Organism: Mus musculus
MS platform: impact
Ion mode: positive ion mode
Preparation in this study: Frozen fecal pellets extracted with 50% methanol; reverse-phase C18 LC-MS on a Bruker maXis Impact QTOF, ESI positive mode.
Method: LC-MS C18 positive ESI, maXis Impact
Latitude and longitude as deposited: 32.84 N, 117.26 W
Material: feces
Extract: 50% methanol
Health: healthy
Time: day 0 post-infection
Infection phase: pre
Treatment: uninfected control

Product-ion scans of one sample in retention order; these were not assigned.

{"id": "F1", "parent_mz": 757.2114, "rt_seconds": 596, "msms": [[737.5069, 60], [679.4609, 64], [621.4199, 66], [563.3785, 54], [505.3352, 58], [496.3326, 53], [467.3121, 65], [447.2946, 83], [438.2909, 51], [409.2690, 43], [389.2537, 56], [233.1765, 51], [175.1357, 79], [117.0945, 100]]}

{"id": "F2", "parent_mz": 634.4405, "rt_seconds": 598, "msms": [[631.4052, 85], [621.4195, 75], [563.3732, 68], [525.3430, 56], [505.3357, 100], [475.3114, 53], [463.2924, 69], [447.2917, 77], [438.2903, 65], [389.2514, 98], [380.2485, 81], [233.1781, 53], [175.1374, 49], [117.0938, 61]]}

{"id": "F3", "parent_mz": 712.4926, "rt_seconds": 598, "msms": [[710.7291, 100], [710.4772, 52], [709.4702, 35], [621.4099, 44], [563.3735, 42], [505.3381, 46], [447.2921, 66], [186.1272, 47], [175.1352, 65], [157.1277, 45], [133.0885, 49], [117.0952, 72], [115.0787, 37], [99.0836, 46]]}

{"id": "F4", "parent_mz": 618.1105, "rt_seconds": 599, "msms": [[616.1697, 65], [615.9222, 67], [615.6703, 91], [615.4131, 100], [593.3834, 35], [535.3565, 35], [505.3392, 65], [447.2961, 85], [424.2794, 40], [419.2621, 66], [389.2570, 51], [313.2020, 33], [117.0951, 65], [99.0838, 41]]}

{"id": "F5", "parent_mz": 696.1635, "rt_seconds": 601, "msms": [[692.7891, 86], [692.4592, 69], [679.4642, 72], [563.3704, 62], [505.3378, 73], [447.2918, 95], [438.2849, 80], [389.2537, 73], [233.1779, 78], [175.1356, 100], [157.1245, 76], [117.0941, 96], [99.0835, 64], [87.0482, 62]]}

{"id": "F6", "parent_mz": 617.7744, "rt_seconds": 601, "msms": [[616.1724, 66], [615.9164, 79], [615.6701, 99], [615.4201, 100], [563.3808, 38], [535.3527, 31], [505.3367, 50], [447.2997, 56], [419.2650, 30], [395.7642, 28], [389.2535, 33], [361.2211, 31], [117.0962, 36], [115.0785, 34]]}

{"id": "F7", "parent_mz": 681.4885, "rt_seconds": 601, "msms": [[679.4529, 100], [678.4484, 52], [678.4117, 58], [621.4225, 63], [505.3347, 89], [496.3280, 57], [467.3081, 73], [447.2948, 87], [438.2924, 54], [389.2494, 79], [175.1356, 67], [117.0939, 82], [115.0783, 67], [99.0844, 50]]}

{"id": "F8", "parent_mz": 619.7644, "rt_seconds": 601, "msms": [[617.9122, 43], [617.4197, 79], [607.4036, 47], [593.3883, 54], [511.3351, 47], [505.3355, 71], [482.3178, 60], [447.2945, 90], [433.2798, 42], [424.2791, 45], [389.2550, 54], [186.1275, 42], [175.1364, 48], [117.0947, 100]]}

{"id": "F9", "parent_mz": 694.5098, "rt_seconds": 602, "msms": [[692.7953, 50], [692.4617, 100], [692.1249, 76], [679.4616, 30], [621.4190, 27], [505.3375, 52], [467.3097, 27], [447.2981, 52], [389.2469, 27], [233.1766, 32], [175.1363, 50], [117.0949, 42], [115.0791, 29], [87.0481, 30]]}

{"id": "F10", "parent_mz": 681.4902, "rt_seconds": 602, "msms": [[679.4593, 100], [678.4423, 39], [621.4125, 67], [563.3746, 66], [505.3336, 48], [496.3288, 41], [447.2926, 65], [409.2655, 42], [389.2483, 64], [175.1364, 86], [157.1240, 44], [117.0947, 91], [115.0793, 57], [87.0482, 42]]}

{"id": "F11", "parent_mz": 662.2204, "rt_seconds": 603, "msms": [[554.3758, 47], [540.3551, 49], [525.3505, 52], [505.3293, 48], [447.2941, 68], [409.7702, 46], [409.2717, 45], [389.2572, 49], [175.1351, 82], [157.1254, 54], [117.0940, 100], [115.0779, 45], [99.0842, 76], [87.0476, 48]]}

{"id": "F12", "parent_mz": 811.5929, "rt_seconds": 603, "msms": [[795.5401, 32], [593.3921, 29], [482.3195, 33], [477.3024, 32], [453.2906, 33], [438.2889, 28], [424.2732, 34], [233.1777, 30], [203.1303, 46], [175.1348, 79], [157.1247, 48], [117.0942, 100], [99.0838, 36], [87.0484, 96]]}

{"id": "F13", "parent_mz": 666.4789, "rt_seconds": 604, "msms": [[663.9502, 29], [663.7014, 39], [663.4506, 100], [663.1963, 49], [662.9481, 43], [621.4196, 13], [563.3730, 14], [505.3329, 17], [447.2927, 20], [389.2500, 18], [175.1352, 20], [157.1240, 14], [117.0950, 35], [115.0793, 12]]}

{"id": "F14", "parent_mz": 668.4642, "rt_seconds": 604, "msms": [[621.4170, 71], [563.3746, 49], [525.3533, 51], [505.3366, 75], [447.2931, 78], [446.2888, 53], [409.2678, 44], [389.2531, 68], [380.2485, 64], [233.1769, 46], [175.1373, 100], [157.1250, 50], [117.0949, 90], [99.0839, 60]]}

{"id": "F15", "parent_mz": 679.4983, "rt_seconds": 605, "msms": [[677.7836, 87], [677.4501, 100], [563.3738, 28], [505.3380, 30], [496.3314, 25], [467.3074, 31], [447.2934, 40], [409.2672, 32], [389.2544, 47], [175.1353, 50], [157.1262, 26], [117.0948, 36], [115.0787, 26], [87.0479, 25]]}

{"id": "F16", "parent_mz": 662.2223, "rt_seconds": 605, "msms": [[621.4221, 61], [505.3379, 52], [496.3341, 59], [467.3019, 43], [447.2939, 74], [438.2890, 64], [389.2534, 39], [255.1605, 42], [233.1773, 58], [175.1362, 78], [133.0887, 50], [117.0952, 100], [115.0795, 62], [87.0486, 43]]}

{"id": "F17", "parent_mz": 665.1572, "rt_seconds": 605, "msms": [[663.4517, 86], [663.1970, 100], [663.1105, 13], [662.9474, 62], [563.3801, 15], [505.3288, 17], [447.2940, 19], [438.2886, 15], [389.2549, 14], [233.1770, 12], [175.1346, 15], [157.1267, 13], [117.0949, 18], [89.0636, 12]]}

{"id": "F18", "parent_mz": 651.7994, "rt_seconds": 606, "msms": [[649.4323, 64], [621.4201, 60], [579.3670, 59], [533.3538, 59], [505.3349, 96], [463.2873, 51], [447.2950, 98], [446.2888, 60], [424.2711, 62], [417.2645, 61], [233.1772, 67], [175.1355, 69], [133.0901, 82], [117.0934, 100]]}

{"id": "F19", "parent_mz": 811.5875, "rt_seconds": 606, "msms": [[809.8713, 57], [809.5434, 48], [505.3354, 36], [482.3203, 53], [467.3123, 36], [453.2973, 35], [447.2950, 36], [438.2899, 35], [233.1784, 46], [175.1355, 58], [157.1254, 52], [117.0943, 100], [115.0787, 40], [87.0489, 49]]}

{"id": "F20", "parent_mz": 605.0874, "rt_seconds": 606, "msms": [[605.0792, 100], [603.4014, 28], [505.3286, 5], [489.3259, 4], [467.3102, 4], [447.2968, 9], [433.2794, 12], [431.7867, 4], [431.2744, 4], [389.2617, 5], [375.2372, 5], [233.1777, 6], [179.1201, 5], [87.0477, 5]]}

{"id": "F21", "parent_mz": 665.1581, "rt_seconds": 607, "msms": [[663.4488, 87], [663.2007, 100], [663.1061, 24], [662.9474, 68], [662.7767, 14], [621.4218, 14], [505.3339, 12], [496.3306, 12], [447.2923, 18], [438.2894, 17], [391.2312, 12], [380.2476, 12], [175.1354, 15], [117.0948, 20]]}

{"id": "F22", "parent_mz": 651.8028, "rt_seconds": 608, "msms": [[648.4276, 44], [637.4160, 46], [621.4202, 83], [579.3778, 40], [563.3694, 40], [521.3321, 55], [505.3335, 70], [447.2939, 77], [409.2664, 61], [389.2491, 72], [233.1779, 38], [175.1385, 100], [133.0899, 46], [117.0946, 85]]}

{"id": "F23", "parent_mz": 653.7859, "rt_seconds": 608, "msms": [[652.1915, 100], [651.9366, 29], [621.4199, 28], [563.3746, 22], [562.3744, 20], [505.3317, 42], [504.3275, 20], [447.2923, 36], [389.2505, 34], [371.2442, 21], [175.1351, 29], [117.0941, 37], [115.0776, 19], [99.0838, 18]]}

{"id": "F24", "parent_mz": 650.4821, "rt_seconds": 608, "msms": [[648.4449, 84], [648.1944, 77], [647.4342, 96], [637.4101, 61], [621.4131, 49], [579.3732, 49], [563.3755, 68], [505.3338, 94], [447.2900, 81], [446.2893, 64], [417.2633, 47], [405.2486, 51], [389.2491, 88], [117.0939, 100]]}

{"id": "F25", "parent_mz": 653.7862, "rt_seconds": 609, "msms": [[652.1909, 100], [651.9421, 97], [621.4224, 33], [563.3797, 36], [505.3315, 47], [504.3342, 28], [475.3067, 22], [467.3108, 23], [447.2933, 34], [405.2452, 33], [389.2498, 24], [380.2491, 31], [175.1358, 29], [117.0937, 35]]}

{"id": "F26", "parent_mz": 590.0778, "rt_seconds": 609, "msms": [[588.5486, 42], [588.3954, 21], [587.5490, 100], [587.4877, 8], [563.3771, 13], [505.3362, 10], [467.3121, 7], [447.2938, 18], [409.7711, 7], [389.2491, 15], [331.2101, 8], [313.2028, 8], [186.1252, 7], [90.9803, 7]]}

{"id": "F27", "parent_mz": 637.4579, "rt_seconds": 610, "msms": [[635.4183, 48], [634.9217, 59], [621.4131, 85], [593.3849, 64], [563.3746, 81], [447.2937, 75], [409.2708, 78], [389.2533, 100], [380.2423, 51], [313.2022, 52], [233.1763, 54], [175.1365, 68], [117.0945, 57], [87.0486, 53]]}

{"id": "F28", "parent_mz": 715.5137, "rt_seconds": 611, "msms": [[712.4780, 45], [712.1422, 51], [711.8082, 38], [563.3766, 38], [505.3334, 44], [453.2944, 37], [447.2919, 55], [233.1756, 51], [175.1363, 86], [157.1234, 50], [117.0940, 100], [115.0785, 54], [99.0826, 50], [87.0482, 45]]}

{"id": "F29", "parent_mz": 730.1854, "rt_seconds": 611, "msms": [[728.4869, 59], [727.9781, 56], [727.4784, 75], [727.1615, 43], [726.8142, 72], [726.4817, 43], [679.4630, 58], [621.4089, 45], [563.3707, 45], [505.3318, 44], [447.2914, 51], [389.2513, 44], [175.1351, 50], [117.0942, 100]]}

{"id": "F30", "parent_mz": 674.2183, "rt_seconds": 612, "msms": [[672.1864, 70], [671.9360, 94], [671.6815, 79], [671.4398, 100], [583.3926, 48], [554.3738, 45], [525.3530, 57], [467.3099, 57], [438.2854, 65], [409.2730, 51], [389.2534, 51], [380.2498, 67], [175.1372, 46], [117.0943, 63]]}
